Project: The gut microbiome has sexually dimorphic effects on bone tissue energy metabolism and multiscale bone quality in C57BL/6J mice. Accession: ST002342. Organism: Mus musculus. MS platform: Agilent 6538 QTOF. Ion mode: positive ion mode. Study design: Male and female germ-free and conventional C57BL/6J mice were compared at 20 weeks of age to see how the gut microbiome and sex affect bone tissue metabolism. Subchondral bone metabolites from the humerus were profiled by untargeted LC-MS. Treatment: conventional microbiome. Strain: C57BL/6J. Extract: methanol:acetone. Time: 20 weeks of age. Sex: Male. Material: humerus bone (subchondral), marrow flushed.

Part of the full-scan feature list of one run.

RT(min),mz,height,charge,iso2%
8.61,542.627,5.2e3,3,-
8.61,120.907,3.6e3,-,-
8.61,132.075,2.0e3,-,-
8.61,262.918,1.9e3,-,-
8.61,116.947,1.7e3,-,-
8.61,175.915,1.7e3,-,-
8.61,100.939,1.7e3,-,-
8.61,124.322,1.2e3,-,-
8.61,295.188,1.0e3,-,-
8.63,246.857,2.6e3,-,-
8.65,139.117,2.4e3,-,-
8.65,116.069,1.9e3,-,-
8.65,152.897,1.4e3,-,-
8.65,158.959,1.4e3,-,-
8.67,120.903,2.3e3,-,-
8.67,131.959,2.3e3,-,-
8.67,324.886,1.4e3,-,-
8.67,220.875,1.3e3,-,-
8.70,197.886,1.4e3,-,-
8.74,124.183,1.6e3,-,-
8.74,162.939,1.1e3,-,-
8.77,161.101,1.0e3,-,-
8.79,557.299,4.3e3,3,-
8.81,128.948,2.5e3,-,-
8.81,213.881,1.9e3,-,-
8.81,178.884,1.7e3,-,-
8.81,132.099,1.5e3,-,-
8.83,172.856,2.0e3,-,-
8.83,198.121,1.7e3,-,-
8.83,148.089,1.4e3,-,-
8.86,107.947,7.4e3,-,-
8.86,124.295,1.3e3,-,-
8.88,226.948,2.0e3,-,-
8.88,193.923,2.0e3,-,-
8.88,197.891,1.8e3,-,-
8.88,102.053,1.3e3,-,-
8.90,288.918,2.3e3,-,-
8.90,282.897,1.6e3,-,-
8.90,132.899,1.6e3,-,-
8.90,1259.936,1.2e3,-,-
8.90,248.060,1.2e3,-,-
8.92,160.982,4.1e3,-,-
8.92,241.877,1.2e3,-,-
8.95,123.962,7.4e3,-,-
8.95,571.976,4.3e3,3,-
8.95,134.891,2.3e3,-,-
8.95,139.100,2.1e3,-,-
8.95,295.188,2.0e3,-,-
8.97,236.851,1.4e3,-,-
8.99,221.874,1.4e3,-,-
8.99,110.970,1.2e3,-,-
9.01,111.943,4.7e3,-,-
9.01,158.946,1.5e3,-,-
9.01,157.891,1.4e3,-,-
9.01,200.852,1.1e3,-,-
9.01,324.886,1.1e3,-,-
9.04,120.907,2.3e3,-,-
9.04,220.875,1.5e3,-,-
9.04,413.261,1.4e3,-,-
9.06,120.968,4.8e3,-,-
9.06,100.939,1.8e3,-,-
9.06,125.960,1.8e3,-,-
9.06,112.976,1.5e3,-,-
9.06,107.070,1.3e3,-,-
9.06,220.927,1.2e3,-,-
9.06,124.299,1.1e3,-,-
9.08,115.956,5.1e3,-,-
9.08,586.986,2.9e3,-,-
9.08,124.163,1.8e3,-,-
9.08,126.097,1.6e3,-,-
9.08,130.998,1.3e3,-,-
9.08,124.202,1.1e3,-,-
9.11,217.097,4.2e3,-,-
9.11,116.970,1.5e3,-,-
9.11,104.954,1.4e3,-,-
9.13,204.889,2.7e3,-,-
9.13,134.887,1.7e3,-,-
9.15,124.148,4.5e3,-,-
9.15,158.959,1.5e3,-,-
9.17,139.117,2.4e3,-,-
9.20,152.901,2.6e3,-,-
9.22,120.964,4.8e3,-,-
9.22,102.088,3.6e3,-,-
9.22,134.891,2.4e3,-,-
9.22,149.935,1.9e3,-,-
9.24,296.062,8.3e3,-,-
9.24,359.045,6.9e3,-,-
9.24,128.960,5.1e3,-,-
9.24,673.159,4.4e3,-,-
9.24,162.943,3.7e3,-,-
9.24,167.503,2.8e3,-,-
9.24,237.987,2.8e3,-,-
9.24,282.090,2.2e3,-,-
9.26,348.072,3.4e3,-,-
9.26,153.486,3.3e3,-,-
9.26,364.038,2.8e3,-,-
9.26,380.008,2.4e3,-,-
9.26,358.031,2.2e3,-,-
9.26,102.940,2.1e3,-,-
9.26,140.486,1.8e3,-,-
9.31,174.874,2.8e3,-,-
9.33,111.940,4.9e3,-,-
9.33,124.148,4.4e3,-,-
9.33,121.086,1.3e3,-,-
9.38,197.891,1.4e3,-,-
9.40,616.338,2.7e3,-,-
9.40,241.877,2.1e3,-,-
9.40,124.222,1.3e3,-,-
9.40,124.241,1.2e3,-,-
9.45,106.001,1.3e3,-,-
9.47,166.128,3.3e3,-,-
9.47,100.928,2.5e3,-,-
9.47,135.923,2.3e3,-,-
9.47,116.970,1.3e3,-,-
9.49,288.918,2.2e3,-,-
9.49,128.948,1.8e3,-,-
9.49,123.154,1.5e3,-,-
9.49,124.175,1.5e3,-,-
9.49,158.972,1.2e3,-,-
9.51,130.155,2.4e3,-,-
9.51,226.152,2.0e3,-,-
9.54,217.103,3.2e3,-,-
9.54,172.856,1.9e3,-,-
9.54,132.075,1.2e3,-,-
9.56,132.099,1.4e3,-,-
9.56,133.072,1.1e3,-,-
9.58,214.915,5.2e3,-,-
9.58,175.915,2.4e3,-,-
9.58,158.946,1.8e3,-,-
9.58,1259.926,1.2e3,-,-
9.61,102.937,1.8e3,-,-
9.61,139.121,1.7e3,-,-
9.61,128.956,1.7e3,-,-
9.61,236.851,1.4e3,-,-
9.63,213.886,1.8e3,-,-
9.63,124.268,9.1e2,-,-
9.65,162.123,2.1e3,-,-
9.65,158.959,1.8e3,-,-
9.65,200.852,1.7e3,-,-
9.67,118.907,3.6e3,-,-
9.67,140.915,1.8e3,-,-
9.67,295.188,1.2e3,-,-
9.67,124.210,1.1e3,-,-
9.70,162.916,3.1e3,-,-
9.70,100.939,1.7e3,-,-
9.70,220.860,1.6e3,-,-
9.70,220.875,1.4e3,-,-
9.72,205.905,2.9e3,-,-
9.72,289.119,1.1e3,-,-
9.72,162.939,1.0e3,-,-
9.74,217.097,3.9e3,-,-
9.74,305.154,1.9e3,-,-
9.74,113.935,1.9e3,-,-
9.74,128.960,1.9e3,-,-
9.76,213.881,1.9e3,-,-
9.76,116.951,1.4e3,-,-
9.76,241.877,1.3e3,-,-
9.79,245.095,1.6e3,-,-
9.81,115.960,3.9e3,-,-
9.85,110.974,1.6e3,-,-
9.85,241.125,1.5e3,-,-
9.88,193.923,1.5e3,-,-
9.88,124.322,9.5e2,-,-
9.92,126.961,4.4e3,-,-
9.92,295.188,1.5e3,-,-
9.92,172.856,1.3e3,-,-
9.92,159.965,1.1e3,-,-
9.92,124.198,9.9e2,-,-
9.92,112.046,8.8e2,-,-
9.95,116.970,1.4e3,-,-
9.97,137.106,4.4e3,-,-
9.97,220.854,1.6e3,-,-
9.97,324.886,1.2e3,-,-
9.97,114.088,1.2e3,-,-
9.97,132.075,1.2e3,-,-
9.97,197.910,1.1e3,-,-
9.99,134.887,1.8e3,-,-
9.99,112.987,1.2e3,-,-
10.01,134.891,1.9e3,-,-
10.01,148.093,1.5e3,-,-
10.01,132.099,1.5e3,-,-
10.04,511.775,1.8e3,-,-
10.04,200.852,1.5e3,-,-
10.04,175.118,1.3e3,-,-
10.04,132.899,1.1e3,-,-
10.04,122.141,9.9e2,-,-
10.06,305.148,2.3e3,-,-
10.06,285.276,1.5e3,-,-
10.06,125.960,1.4e3,-,-
10.06,120.903,1.2e3,-,-
10.08,143.995,3.0e3,-,-
10.08,231.900,2.6e3,-,-
10.08,144.923,1.5e3,-,-
10.08,243.936,1.4e3,-,-
10.10,214.136,3.5e3,-,-
10.10,113.935,2.4e3,-,-
10.13,113.939,2.9e3,-,-
10.15,111.940,3.6e3,-,-
10.15,166.133,2.0e3,-,-
10.15,174.874,1.6e3,-,-
10.17,198.121,1.7e3,-,-
10.17,262.918,1.7e3,-,-
10.17,141.933,1.5e3,-,-
10.17,130.998,1.1e3,-,-
10.20,152.901,1.7e3,-,-
10.22,231.905,3.2e3,-,-
10.22,148.105,2.0e3,-,-
10.22,126.089,1.6e3,-,-
10.24,102.937,2.0e3,-,-
10.24,193.923,1.6e3,-,-
10.24,280.084,1.2e3,-,-
10.26,172.856,1.6e3,-,-
10.26,236.851,1.6e3,-,-
10.26,246.857,1.6e3,-,-
10.26,116.947,1.3e3,-,-
10.26,136.069,1.3e3,-,-
10.26,282.897,1.1e3,-,-
10.31,102.123,3.3e3,-,-
10.31,166.128,2.6e3,-,-
10.31,102.053,1.3e3,-,-
10.33,118.907,3.0e3,-,-
10.38,126.961,3.4e3,-,-
10.38,128.948,2.1e3,-,-
10.38,110.970,1.9e3,-,-
10.38,353.263,1.2e3,-,-
10.40,116.928,1.2e3,-,-
10.40,161.977,1.2e3,-,-
10.42,158.946,1.6e3,-,-
10.45,217.097,4.4e3,-,-
10.47,143.995,4.0e3,-,-
10.47,139.117,1.9e3,-,-
10.47,220.932,1.8e3,-,-
10.47,158.972,1.0e3,-,-
10.49,102.127,3.3e3,-,-
10.49,126.997,1.9e3,-,-
10.49,125.960,1.6e3,-,-
10.56,148.110,2.2e3,-,-
10.56,245.095,1.5e3,-,-
10.56,197.910,1.4e3,-,-
10.58,113.939,1.8e3,-,-
10.58,101.990,1.7e3,-,-
10.58,318.871,1.1e3,-,-
10.58,265.881,1.0e3,-,-
10.60,204.884,2.2e3,-,-
10.60,124.214,9.1e2,-,-
10.60,124.260,8.7e2,-,-
10.67,100.939,1.4e3,-,-
10.67,128.960,1.4e3,-,-
10.69,134.891,1.7e3,-,-
10.69,295.188,1.4e3,-,-
10.69,220.875,1.3e3,-,-
10.69,124.295,9.1e2,-,-
10.72,172.861,1.3e3,-,-
10.74,124.160,1.6e3,-,-
10.74,126.089,1.5e3,-,-
10.74,193.923,1.4e3,-,-
10.74,158.946,1.3e3,-,-
10.74,198.121,1.3e3,-,-
10.74,124.249,8.6e2,-,-
10.76,124.152,3.3e3,-,-
10.76,113.935,2.3e3,-,-
10.76,161.101,1.4e3,-,-
10.79,132.063,2.0e3,-,-
10.79,102.937,1.8e3,-,-
10.79,285.276,1.6e3,-,-
10.79,116.970,9.0e2,-,-
10.79,170.087,8.6e2,-,-
10.85,185.095,2.0e3,-,-
10.85,262.918,1.8e3,-,-
10.85,166.128,1.7e3,-,-
10.85,1559.909,1.5e3,-,-
10.88,217.097,3.6e3,-,-
10.88,148.093,1.3e3,-,-
10.88,221.874,1.2e3,-,-
10.90,179.904,1.2e3,-,-
10.92,141.933,1.5e3,-,-
10.92,220.880,1.2e3,-,-
10.94,132.075,1.5e3,-,-
10.94,102.088,1.3e3,-,-
10.94,116.106,1.2e3,-,-
10.94,130.084,8.8e2,-,-
10.97,116.928,1.2e3,-,-
10.99,125.960,1.2e3,-,-
11.01,120.968,3.1e3,-,-
11.01,124.148,3.0e3,-,-
11.01,132.899,1.8e3,-,-
11.01,243.888,9.8e2,-,-
11.01,138.965,8.4e2,-,-
11.01,160.943,7.8e2,-,-
11.04,231.900,2.6e3,-,-
11.04,213.886,1.7e3,-,-
11.06,126.961,2.9e3,-,-
11.06,353.263,1.3e3,-,-
11.06,175.118,1.2e3,-,-
11.08,175.915,1.5e3,-,-
11.08,174.874,1.4e3,-,-
11.08,158.946,1.2e3,-,-
11.08,126.023,1.1e3,-,-
11.10,185.095,2.7e3,-,-
11.10,305.148,1.7e3,-,-
11.10,121.086,1.4e3,-,-
11.10,136.069,1.3e3,-,-
11.10,172.856,1.2e3,-,-
11.13,137.102,3.9e3,-,-
11.13,285.271,1.6e3,-,-
11.13,437.183,8.4e2,-,-
11.15,143.991,2.5e3,-,-
11.15,220.927,1.4e3,-,-
11.15,158.972,1.1e3,-,-
11.17,126.965,2.8e3,-,-
11.17,105.940,1.4e3,-,-
11.17,324.886,1.2e3,-,-
11.17,131.959,1.1e3,-,-
11.19,236.851,1.2e3,-,-
11.22,184.883,4.6e3,-,-
11.22,111.940,3.0e3,-,-
11.22,213.881,1.9e3,-,-
11.22,116.928,1.3e3,-,-
11.22,161.101,9.0e2,-,-
11.24,256.902,2.0e3,-,-
11.24,193.991,1.3e3,-,-
11.26,132.071,1.1e3,-,-
11.29,166.133,2.0e3,-,-
11.29,109.073,1.5e3,-,-
11.31,213.886,2.0e3,-,-
11.31,111.943,2.0e3,-,-
11.31,285.276,1.6e3,-,-
11.31,104.954,1.3e3,-,-
11.31,126.089,1.1e3,-,-
11.31,267.113,9.9e2,-,-
11.35,305.154,2.1e3,-,-
11.35,139.104,2.0e3,-,-
11.35,220.932,1.4e3,-,-
11.38,285.271,1.7e3,-,-
11.38,220.880,1.3e3,-,-
11.38,240.839,9.7e2,-,-
11.40,248.893,2.4e3,-,-
11.40,246.857,1.2e3,-,-
11.40,437.183,1.0e3,-,-
11.40,133.072,9.7e2,-,-
11.42,137.106,3.9e3,-,-
11.44,156.887,7.7e3,-,-
11.44,112.046,7.9e2,-,-
11.49,140.915,1.7e3,-,-
11.49,109.987,1.3e3,-,-
11.51,157.886,1.4e3,-,-
11.51,112.987,1.2e3,-,-
11.53,193.159,1.3e3,-,-
11.53,124.202,7.0e2,-,-
11.56,102.123,2.0e3,-,-
11.56,116.928,1.8e3,-,-
11.56,323.221,1.2e3,-,-
11.56,193.991,1.0e3,-,-
11.56,1243.960,9.1e2,-,-
11.58,213.881,1.4e3,-,-
11.60,166.128,2.1e3,-,-
11.60,193.923,1.7e3,-,-
11.60,174.874,1.3e3,-,-
11.60,124.175,9.6e2,-,-
11.60,102.088,9.6e2,-,-
11.60,110.056,8.9e2,-,-
11.63,197.910,1.2e3,-,-
11.63,110.974,1.2e3,-,-
11.63,121.086,1.1e3,-,-
11.63,172.861,1.0e3,-,-
11.63,122.080,1.0e3,-,-
11.65,126.961,2.8e3,-,-
11.65,245.095,1.6e3,-,-
11.65,107.070,8.9e2,-,-
11.67,217.097,4.1e3,-,-
11.67,152.901,1.0e3,-,-
11.69,297.164,1.8e3,-,-
11.74,285.271,1.9e3,-,-
11.74,200.852,1.3e3,-,-
11.74,160.176,1.0e3,-,-
11.76,161.977,1.9e3,-,-
11.76,102.937,1.4e3,-,-
11.76,1521.952,1.1e3,-,-
11.76,124.210,7.0e2,-,-
11.78,113.935,1.6e3,-,-
11.81,295.188,2.0e3,-,-
11.81,220.875,1.5e3,-,-
11.83,324.886,1.4e3,-,-
11.85,139.117,1.2e3,-,-
11.85,239.234,7.8e2,-,-
11.88,137.106,3.7e3,-,-
11.88,285.276,1.6e3,-,-
11.88,100.074,1.6e3,-,-
11.88,246.857,1.2e3,-,-
11.88,109.987,1.1e3,-,-
11.88,305.239,8.0e2,-,-
11.90,166.128,1.7e3,-,-
11.90,174.874,1.7e3,-,-
11.90,301.134,1.4e3,-,-
11.92,137.958,3.7e3,-,-
11.92,120.968,3.0e3,-,-
11.92,226.948,2.3e3,-,-
11.92,102.123,1.7e3,-,-
11.94,231.905,2.9e3,-,-
11.94,353.256,1.6e3,-,-
